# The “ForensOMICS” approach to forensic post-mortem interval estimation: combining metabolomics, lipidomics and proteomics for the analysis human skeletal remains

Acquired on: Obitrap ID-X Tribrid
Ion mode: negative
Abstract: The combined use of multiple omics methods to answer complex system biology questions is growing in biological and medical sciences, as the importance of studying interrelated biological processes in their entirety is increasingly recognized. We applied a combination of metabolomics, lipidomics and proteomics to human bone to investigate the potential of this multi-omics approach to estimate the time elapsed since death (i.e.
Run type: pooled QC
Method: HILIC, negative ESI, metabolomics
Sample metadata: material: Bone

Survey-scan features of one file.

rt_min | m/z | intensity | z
2.52 | 533.455 | 8.9e4 | -
2.52 | 852.555 | 7.6e4 | -
2.52 | 538.445 | 7.5e4 | -
2.52 | 675.442 | 4.8e4 | -
2.53 | 407.315 | 1.7e5 | -
2.53 | 697.486 | 1.7e5 | 1
2.53 | 514.297 | 1.3e5 | -
2.53 | 587.430 | 1.2e5 | -
2.53 | 763.574 | 1.1e5 | 1
2.53 | 439.282 | 1.1e5 | -
2.53 | 641.425 | 1.1e5 | -
2.53 | 576.497 | 1.0e5 | -
2.53 | 505.424 | 8.4e4 | 1
2.53 | 755.528 | 8.3e4 | -
2.53 | 606.443 | 8.2e4 | -
2.53 | 375.255 | 7.8e4 | -
2.53 | 512.176 | 7.7e4 | -
2.53 | 853.561 | 6.9e4 | -
2.53 | 409.255 | 6.9e4 | -
2.53 | 554.034 | 6.2e4 | -
2.53 | 821.574 | 5.3e4 | -
2.53 | 495.181 | 5.1e4 | -
2.53 | 881.634 | 4.9e4 | -
2.53 | 782.547 | 4.7e4 | -
2.53 | 475.306 | 4.5e4 | -
2.53 | 613.428 | 4.4e4 | -
2.53 | 754.514 | 4.3e4 | -
2.54 | 381.299 | 1.8e5 | 1
2.54 | 423.309 | 1.5e5 | 1
2.54 | 775.607 | 1.3e5 | 1
2.54 | 451.309 | 1.2e5 | -
2.54 | 397.235 | 1.2e5 | -
2.54 | 579.424 | 9.5e4 | -
2.54 | 699.463 | 7.3e4 | -
2.54 | 657.457 | 6.9e4 | -
2.54 | 422.111 | 6.4e4 | -
2.54 | 622.466 | 6.3e4 | -
2.54 | 599.450 | 6.2e4 | -
2.54 | 625.393 | 5.9e4 | -
2.54 | 620.452 | 5.9e4 | -
2.54 | 659.502 | 5.6e4 | -
2.54 | 537.377 | 5.6e4 | -
2.54 | 437.266 | 5.2e4 | -
2.54 | 737.481 | 4.8e4 | -
2.54 | 605.400 | 4.4e4 | -
2.55 | 405.302 | 1.8e5 | -
2.55 | 397.330 | 1.5e5 | -
2.55 | 465.356 | 1.4e5 | -
2.55 | 623.450 | 1.3e5 | -
2.55 | 631.453 | 9.1e4 | -
2.55 | 626.469 | 8.1e4 | -
2.55 | 597.502 | 7.8e4 | -
2.55 | 700.622 | 7.7e4 | -
2.55 | 694.427 | 7.4e4 | -
2.55 | 723.501 | 7.1e4 | -
2.55 | 451.377 | 6.8e4 | -
2.55 | 475.155 | 6.5e4 | -
2.55 | 823.553 | 5.9e4 | -
2.55 | 382.330 | 5.9e4 | -
2.55 | 849.569 | 5.8e4 | -
2.55 | 867.577 | 5.7e4 | -
2.55 | 653.552 | 5.6e4 | -
2.55 | 892.629 | 5.2e4 | -
2.55 | 655.442 | 5.2e4 | -
2.55 | 447.310 | 5.1e4 | -
2.55 | 741.476 | 4.3e4 | -
2.56 | 387.285 | 2.1e5 | -
2.56 | 683.470 | 2.0e5 | 1
2.56 | 835.590 | 1.2e5 | 1
2.56 | 503.182 | 1.0e5 | -
2.56 | 600.374 | 8.6e4 | -
2.56 | 727.496 | 8.5e4 | -
2.56 | 771.615 | 8.1e4 | -
2.56 | 545.164 | 8.0e4 | -
2.56 | 642.394 | 7.0e4 | -
2.56 | 469.127 | 6.9e4 | -
2.56 | 825.570 | 6.9e4 | -
2.56 | 751.496 | 6.8e4 | -
2.56 | 558.304 | 6.8e4 | -
2.56 | 447.144 | 6.6e4 | -
2.56 | 778.544 | 5.9e4 | -
2.56 | 879.578 | 5.5e4 | -
2.56 | 471.157 | 4.9e4 | -
2.56 | 474.156 | 4.8e4 | -
2.56 | 579.348 | 4.7e4 | -
2.57 | 403.287 | 2.4e5 | -
2.57 | 725.482 | 2.3e5 | -
2.57 | 639.500 | 2.2e5 | 1
2.57 | 381.336 | 2.1e5 | 1
2.57 | 511.174 | 1.6e5 | -
2.57 | 420.321 | 1.6e5 | -
2.57 | 398.130 | 1.4e5 | -
2.57 | 781.544 | 1.3e5 | -
2.57 | 365.304 | 1.3e5 | -
2.57 | 527.288 | 1.2e5 | 1
2.57 | 641.374 | 1.2e5 | -
2.57 | 406.344 | 1.2e5 | -
2.57 | 397.087 | 1.2e5 | -
2.57 | 415.206 | 1.1e5 | -
2.57 | 651.445 | 1.1e5 | -
2.57 | 409.342 | 1.1e5 | -
2.57 | 762.148 | 1.1e5 | -
2.57 | 492.277 | 1.0e5 | -
2.57 | 359.261 | 1.0e5 | -
2.57 | 805.621 | 9.7e4 | -
2.57 | 417.132 | 9.6e4 | -
2.57 | 409.189 | 9.2e4 | -
2.57 | 552.347 | 8.1e4 | -
2.57 | 807.559 | 8.1e4 | 1
2.57 | 683.421 | 7.9e4 | 1
2.57 | 365.130 | 7.6e4 | -
2.57 | 507.329 | 7.6e4 | -
2.57 | 865.600 | 7.0e4 | -
2.57 | 443.335 | 7.0e4 | -
2.57 | 748.647 | 6.9e4 | 1
2.57 | 649.438 | 6.4e4 | -
2.57 | 427.161 | 6.3e4 | -
2.57 | 557.367 | 6.2e4 | -
2.57 | 572.342 | 6.2e4 | -
2.57 | 719.469 | 6.1e4 | -
2.57 | 505.334 | 5.8e4 | -
2.57 | 623.414 | 5.7e4 | -
2.57 | 477.302 | 5.7e4 | -
2.57 | 369.299 | 5.6e4 | -
2.57 | 753.512 | 5.4e4 | -
2.57 | 679.441 | 5.2e4 | -
2.57 | 643.397 | 5.2e4 | -
2.57 | 477.176 | 5.0e4 | -
2.57 | 613.151 | 4.9e4 | -
2.57 | 618.478 | 4.7e4 | -
2.57 | 395.290 | 4.7e4 | -
2.58 | 588.264 | 2.3e5 | 1
2.58 | 710.489 | 1.3e5 | -
2.58 | 707.471 | 1.1e5 | -
2.58 | 477.156 | 9.0e4 | -
2.58 | 370.242 | 8.1e4 | -
2.58 | 735.502 | 7.3e4 | 1
2.58 | 564.460 | 6.4e4 | -
2.58 | 590.476 | 5.6e4 | -
2.58 | 661.465 | 5.5e4 | -
2.58 | 371.239 | 5.3e4 | -
2.58 | 484.360 | 4.7e4 | -
2.58 | 797.125 | 4.6e4 | -
2.59 | 425.362 | 1.3e5 | -
2.59 | 355.284 | 1.3e5 | -
2.59 | 761.147 | 1.3e5 | -
2.59 | 660.398 | 1.2e5 | 1
2.59 | 368.279 | 1.2e5 | -
2.59 | 627.143 | 9.8e4 | -
2.59 | 893.632 | 9.8e4 | 1
2.59 | 457.315 | 5.4e4 | -
2.60 | 494.358 | 1.8e5 | 1
2.60 | 422.362 | 1.7e5 | 1
2.60 | 578.380 | 1.6e5 | 1
2.60 | 711.502 | 1.6e5 | 1
2.60 | 624.482 | 1.4e5 | -
2.60 | 550.349 | 1.4e5 | 1
2.60 | 726.482 | 1.3e5 | -
2.60 | 625.466 | 1.3e5 | -
2.60 | 763.146 | 8.9e4 | -
2.60 | 504.269 | 8.7e4 | -
2.60 | 677.460 | 8.3e4 | -
2.60 | 1115.035 | 8.2e4 | -
2.60 | 833.575 | 8.0e4 | -
2.60 | 721.486 | 7.5e4 | -
2.60 | 582.442 | 7.0e4 | -
2.60 | 433.363 | 6.7e4 | -
2.60 | 576.470 | 6.3e4 | -
2.60 | 806.623 | 6.3e4 | -
2.60 | 769.546 | 6.1e4 | -
2.60 | 572.256 | 5.5e4 | -
2.60 | 583.213 | 5.1e4 | -
2.60 | 624.454 | 5.0e4 | -
2.60 | 512.311 | 4.7e4 | -
2.60 | 522.081 | 4.6e4 | -
2.61 | 414.357 | 1.9e5 | 1
2.61 | 593.365 | 1.4e5 | 1
2.61 | 562.357 | 1.1e5 | -
2.61 | 627.445 | 1.0e5 | -
2.61 | 535.339 | 9.5e4 | -
2.61 | 387.161 | 8.5e4 | -
2.61 | 571.109 | 7.3e4 | -
2.61 | 519.367 | 6.5e4 | -
2.61 | 819.597 | 5.6e4 | -
2.61 | 857.652 | 5.3e4 | -
2.61 | 404.328 | 5.1e4 | -
2.61 | 423.273 | 4.4e4 | -
2.62 | 351.185 | 1.5e5 | -
2.62 | 424.274 | 1.5e5 | -
2.62 | 352.188 | 1.5e5 | -
2.62 | 730.436 | 1.4e5 | -
2.62 | 561.354 | 1.3e5 | -
2.62 | 552.461 | 1.3e5 | -
2.62 | 389.158 | 1.0e5 | -
2.62 | 477.122 | 1.0e5 | -
2.62 | 509.349 | 9.8e4 | -
2.62 | 594.337 | 7.2e4 | -
2.62 | 479.119 | 7.2e4 | -
2.62 | 411.269 | 6.0e4 | -
2.62 | 685.455 | 5.9e4 | -
2.62 | 491.340 | 5.6e4 | -
2.62 | 494.150 | 5.5e4 | -
2.62 | 467.372 | 5.4e4 | -
2.62 | 611.415 | 5.3e4 | -
2.62 | 773.485 | 5.2e4 | -
2.62 | 515.335 | 4.9e4 | -
2.63 | 511.308 | 1.3e5 | -
2.63 | 795.614 | 1.2e5 | 1
2.63 | 451.292 | 1.1e5 | -
2.63 | 362.245 | 1.1e5 | -
2.63 | 531.328 | 9.7e4 | 1
2.63 | 426.271 | 8.8e4 | -
2.63 | 416.300 | 8.2e4 | -
2.63 | 503.375 | 8.0e4 | -
2.63 | 585.487 | 7.4e4 | -
2.63 | 793.570 | 6.1e4 | -
2.63 | 563.285 | 5.2e4 | -
2.63 | 376.260 | 4.5e4 | -
2.63 | 625.260 | 4.4e4 | -
2.63 | 561.301 | 4.3e4 | -
2.64 | 588.373 | 1.3e5 | -
2.64 | 386.289 | 1.1e5 | -
2.64 | 653.460 | 9.1e4 | -
2.64 | 648.392 | 8.2e4 | -
2.64 | 675.388 | 6.7e4 | 1
2.64 | 563.353 | 6.4e4 | -
2.64 | 633.341 | 4.8e4 | -
2.65 | 637.521 | 1.0e5 | 1
2.65 | 620.352 | 7.4e4 | -
2.66 | 405.172 | 1.1e5 | 1
2.66 | 416.282 | 8.2e4 | -
2.66 | 594.508 | 7.9e4 | -
2.66 | 645.414 | 7.7e4 | -
2.66 | 724.461 | 4.9e4 | -
2.68 | 641.461 | 2.3e5 | 1
2.69 | 367.156 | 1.5e5 | 1
2.69 | 513.378 | 8.6e4 | -
2.69 | 625.428 | 7.4e4 | -
2.69 | 578.513 | 7.3e4 | 1
2.69 | 657.456 | 5.5e4 | -
2.69 | 826.141 | 5.1e4 | -
2.69 | 417.285 | 4.7e4 | -
2.69 | 551.145 | 4.6e4 | -
2.70 | 371.064 | 6.3e4 | -
2.71 | 921.129 | 5.4e4 | -
2.72 | 495.313 | 2.2e5 | -
2.72 | 824.142 | 7.7e4 | 1
2.72 | 559.344 | 7.2e4 | -
2.73 | 667.474 | 1.5e5 | 1
2.73 | 697.487 | 1.4e5 | 1
2.73 | 772.374 | 5.1e4 | 1
2.73 | 797.124 | 5.0e4 | 1
2.74 | 922.130 | 5.2e4 | 1
2.75 | 445.258 | 5.8e4 | -
2.75 | 530.368 | 5.4e4 | -
2.75 | 419.275 | 5.1e4 | -
2.75 | 1067.012 | 4.6e4 | -
2.76 | 473.304 | 1.6e5 | 1
2.76 | 431.188 | 1.1e5 | 1
2.76 | 988.984 | 7.2e4 | -
2.76 | 648.368 | 6.2e4 | 1
2.76 | 458.347 | 5.7e4 | -
2.77 | 628.440 | 2.4e5 | 1
2.77 | 508.347 | 2.0e5 | -
2.77 | 481.329 | 1.8e5 | 1
2.77 | 601.422 | 1.7e5 | -
2.77 | 644.464 | 1.3e5 | 1
2.77 | 521.081 | 1.2e5 | 1
2.77 | 627.437 | 1.2e5 | -
2.77 | 602.425 | 1.1e5 | -
2.77 | 671.482 | 1.0e5 | -
2.77 | 392.255 | 8.9e4 | -
2.77 | 485.315 | 7.8e4 | -
2.77 | 441.280 | 6.8e4 | -
2.77 | 468.342 | 6.1e4 | -
2.77 | 657.430 | 5.3e4 | -
2.78 | 402.284 | 1.7e5 | -
2.78 | 439.282 | 1.3e5 | -
2.78 | 777.623 | 1.1e5 | -
2.78 | 440.282 | 9.7e4 | -
2.78 | 516.313 | 9.5e4 | -
2.78 | 993.590 | 8.9e4 | 1
2.78 | 417.132 | 8.3e4 | -
2.78 | 603.422 | 7.9e4 | 1
2.78 | 374.290 | 6.9e4 | -
2.78 | 553.394 | 6.8e4 | -
2.78 | 383.315 | 6.3e4 | -
2.78 | 735.576 | 6.3e4 | -
2.78 | 571.344 | 4.6e4 | -
2.78 | 411.269 | 4.4e4 | -
2.79 | 639.446 | 2.4e5 | 1
2.79 | 425.337 | 1.4e5 | 1
2.79 | 701.592 | 6.4e4 | -
2.79 | 599.377 | 6.0e4 | -
2.79 | 642.428 | 4.7e4 | -
2.79 | 567.388 | 4.6e4 | -
2.80 | 383.290 | 2.0e5 | -
2.80 | 722.486 | 1.9e5 | 1
2.80 | 374.131 | 1.8e5 | 1
2.80 | 725.481 | 1.3e5 | -
2.80 | 403.321 | 9.3e4 | -
2.80 | 624.482 | 8.3e4 | -
2.80 | 676.473 | 8.3e4 | -
2.80 | 496.316 | 8.2e4 | -
2.80 | 406.305 | 8.1e4 | -
2.80 | 897.718 | 7.8e4 | -
2.80 | 710.291 | 7.7e4 | -
2.80 | 594.395 | 7.5e4 | -
2.80 | 557.367 | 7.0e4 | -
2.80 | 694.493 | 6.9e4 | -
2.80 | 423.144 | 6.3e4 | -
2.80 | 613.445 | 5.2e4 | -
2.80 | 859.532 | 5.2e4 | -
2.80 | 642.376 | 4.8e4 | -
2.80 | 427.341 | 4.6e4 | -
2.81 | 772.321 | 2.4e5 | 1
2.81 | 439.352 | 1.9e5 | 1
2.81 | 797.575 | 1.8e5 | 1
2.81 | 665.461 | 1.8e5 | 1
2.81 | 494.358 | 1.7e5 | -
2.81 | 353.162 | 1.6e5 | -
2.81 | 840.308 | 1.6e5 | -
2.81 | 823.590 | 1.6e5 | 1
2.81 | 579.411 | 1.6e5 | -
2.81 | 446.904 | 1.3e5 | -
2.81 | 547.435 | 1.2e5 | 1
2.81 | 636.482 | 1.1e5 | -
2.81 | 400.305 | 9.6e4 | -
2.81 | 908.295 | 9.2e4 | -
2.81 | 821.574 | 9.1e4 | -
2.81 | 561.377 | 8.8e4 | -
2.81 | 631.455 | 8.4e4 | -
2.81 | 795.559 | 8.4e4 | -
2.81 | 625.466 | 8.1e4 | 1
2.81 | 411.321 | 7.6e4 | -
2.81 | 613.393 | 6.4e4 | -
2.81 | 379.351 | 6.1e4 | -
2.81 | 369.185 | 5.9e4 | -
2.81 | 863.584 | 5.6e4 | -
2.81 | 353.304 | 5.5e4 | -
2.81 | 778.278 | 5.3e4 | -
2.81 | 582.443 | 5.2e4 | -
2.81 | 463.377 | 5.1e4 | -
2.81 | 750.494 | 5.1e4 | -
2.81 | 579.544 | 4.5e4 | -
2.82 | 610.474 | 2.4e5 | -
2.82 | 659.473 | 2.3e5 | 1
2.82 | 436.378 | 1.6e5 | 1
2.82 | 827.585 | 1.2e5 | 1
2.82 | 582.472 | 9.1e4 | -
2.82 | 805.620 | 7.0e4 | 1
2.82 | 373.238 | 6.8e4 | -
2.82 | 533.289 | 6.7e4 | -
2.82 | 583.475 | 6.6e4 | -
2.82 | 833.575 | 6.5e4 | -
2.82 | 439.377 | 5.7e4 | -
2.82 | 519.369 | 5.6e4 | -
2.82 | 751.497 | 5.4e4 | -
2.82 | 859.588 | 5.1e4 | -
2.82 | 386.289 | 5.0e4 | -
2.82 | 553.410 | 4.9e4 | -
2.82 | 452.310 | 4.8e4 | -
2.83 | 371.315 | 2.0e5 | -
2.83 | 482.358 | 1.6e5 | 1
2.83 | 469.284 | 1.3e5 | 1
2.83 | 513.378 | 1.3e5 | -
2.83 | 422.111 | 8.0e4 | -
2.83 | 687.493 | 8.0e4 | -
2.83 | 776.510 | 7.2e4 | 1
2.83 | 587.430 | 6.8e4 | -
2.83 | 441.356 | 6.8e4 | -
2.83 | 508.338 | 6.6e4 | -
2.83 | 657.457 | 6.5e4 | -
2.83 | 396.205 | 6.2e4 | -
2.83 | 743.492 | 5.9e4 | -
2.83 | 555.441 | 5.3e4 | -
2.83 | 544.384 | 4.9e4 | -
2.83 | 848.593 | 4.4e4 | -
2.84 | 503.372 | 1.2e5 | 1
2.84 | 601.393 | 1.0e5 | 1
2.84 | 397.330 | 9.8e4 | -
2.84 | 471.157 | 9.7e4 | -
2.84 | 551.430 | 7.6e4 | 1
2.84 | 580.416 | 7.0e4 | -
2.84 | 620.408 | 6.3e4 | -
2.84 | 1111.002 | 5.7e4 | -
2.84 | 764.575 | 5.4e4 | -
2.84 | 697.450 | 5.3e4 | -
2.84 | 433.331 | 4.6e4 | -
2.85 | 594.375 | 2.0e5 | 1
2.85 | 775.180 | 1.2e5 | 1
2.85 | 505.334 | 1.1e5 | -
2.85 | 1091.720 | 8.0e4 | -
2.85 | 611.477 | 7.4e4 | 1
2.85 | 572.342 | 6.1e4 | -
2.85 | 499.362 | 6.1e4 | -
2.85 | 607.382 | 5.9e4 | -
2.85 | 765.547 | 4.5e4 | -
2.86 | 727.497 | 2.4e5 | -
2.86 | 467.299 | 1.8e5 | -
